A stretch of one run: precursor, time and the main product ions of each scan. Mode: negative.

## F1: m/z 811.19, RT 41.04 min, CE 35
605.22[100] | 766.92[14] | 563.25[9]

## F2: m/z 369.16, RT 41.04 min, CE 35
351.22[100] | 224.85[9] | 327.05[9] | 313.15[7] | 325.22[7] | 309.41[7] | 161.04[6] | 243.03[6] | 279.04[5] | 298.20[4] | 113.08[4] | 231.01[3] | 290.91[3] | 207.15[3]

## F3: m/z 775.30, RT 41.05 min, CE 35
613.28[100] | 731.50[92] | 757.48[63] | 756.71[56] | 611.22[49] | 730.73[38] | 457.34[28] | 431.16[22] | 361.34[22] | 609.38[22] | 713.13[21] | 652.92[21] | 714.35[18] | 595.27[17] | 598.81[17] | 533.37[15] | 599.42[14] | 753.35[13] | 755.17[11] | 563.18[11] | 463.20[11] | 480.97[10] | 341.20[10] | 756.10[9] | 571.38[9] | 412.28[8] | 700.02[7] | 629.55[7]

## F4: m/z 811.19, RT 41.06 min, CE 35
606.16[100] | 768.12[26] | 605.09[24] | 767.27[11] | 564.20[11] | 724.15[9] | 563.31[5] | 635.44[4] | 519.42[4] | 604.46[4] | 636.50[4] | 585.24[4] | 793.23[3] | 721.22[3] | 520.05[2] | 750.49[2] | 562.20[2]

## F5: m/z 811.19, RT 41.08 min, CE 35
606.17[100] | 605.18[40] | 767.59[22] | 724.13[13] | 520.17[12] | 519.28[11] | 563.84[11] | 635.32[8] | 768.31[8] | 562.57[5] | 794.30[5] | 561.59[4] | 722.79[4] | 585.40[3] | 564.71[3] | 726.15[3] | 752.26[3] | 677.13[2] | 736.41[2] | 750.62[2] | 315.11[2]

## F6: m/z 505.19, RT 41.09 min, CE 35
487.22[100] | 445.27[77] | 486.24[41] | 235.11[39] | 175.04[39] | 459.28[36] | 193.06[31] | 341.20[29] | 161.06[24] | 461.33[23] | 387.15[21] | 329.16[21] | 156.93[19] | 463.29[15] | 389.16[15] | 173.04[13] | 191.05[9] | 442.97[9] | 400.09[9] | 469.21[8] | 337.13[8] | 307.29[8] | 425.23[7] | 399.14[7] | 301.26[7] | 413.30[7] | 325.33[6] | 158.96[6]

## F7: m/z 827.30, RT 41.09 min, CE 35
783.11[100] | 651.31[99] | 747.49[78] | 809.39[61] | 808.65[32] | 707.46[26] | 650.18[24] | 740.86[22] | 665.37[21] | 746.27[20] | 782.39[19] | 795.25[19] | 649.32[16] | 797.56[13] | 567.19[12] | 368.76[12] | 669.58[12] | 735.93[11] | 647.20[10] | 767.41[8] | 790.20[8] | 413.22[8] | 653.32[8] | 609.20[7] | 701.97[7] | 619.44[7] | 773.54[7] | 810.40[7]

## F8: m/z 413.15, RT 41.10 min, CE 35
335.20[100] | 394.75[90] | 369.47[67] | 340.33[67] | 385.21[61] | 339.03[45] | 268.45[43] | 341.53[38] | 249.10[27] | 269.25[26] | 293.41[25] | 395.52[25] | 379.02[18] | 251.34[16]

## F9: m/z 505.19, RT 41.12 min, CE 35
487.31[100] | 445.20[75] | 341.24[51] | 234.99[46] | 193.09[43] | 175.02[30] | 329.30[28] | 413.28[24] | 389.00[24] | 156.95[20] | 337.19[18] | 395.22[17] | 160.99[16] | 443.33[13] | 461.14[13] | 469.22[12] | 173.21[11] | 486.28[8] | 343.09[8] | 373.31[8] | 247.15[7] | 325.30[7] | 264.97[6] | 401.19[6] | 181.05[5] | 335.08[5] | 263.31[5] | 195.00[5]

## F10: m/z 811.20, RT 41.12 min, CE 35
606.20[100] | 724.23[55] | 605.21[46] | 768.05[44] | 520.22[44] | 767.23[26] | 519.12[21] | 562.13[15] | 794.24[10] | 564.25[9] | 723.44[8] | 477.32[8] | 793.21[7] | 561.23[6] | 315.22[5] | 603.18[3] | 751.27[3] | 781.26[3] | 674.23[3] | 586.02[3] | 725.74[2] | 689.24[2] | 664.06[2]

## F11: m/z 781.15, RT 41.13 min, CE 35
693.12[100] | 489.19[16] | 531.20[12] | 736.87[10] | 763.35[2] | 619.08[2] | 633.22[2] | 736.26[2] | 762.25[2]

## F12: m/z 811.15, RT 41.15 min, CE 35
605.24[100] | 519.16[58] | 723.19[51] | 766.84[40] | 561.05[21] | 663.12[4] | 722.59[4] | 766.09[3] | 603.14[3] | 563.47[3] | 585.16[2] | 793.45[2] | 477.23[2] | 635.33[2]

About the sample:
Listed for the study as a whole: Petroselinum crispum, blank sample
MS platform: LTQ-FT (Thermo Fisher Scientific)
Sample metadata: treatment: greenhouse grown, 15N labeled; cultivar: Paramount; tissue: shoot
Project: LC-MS analysis of parsley
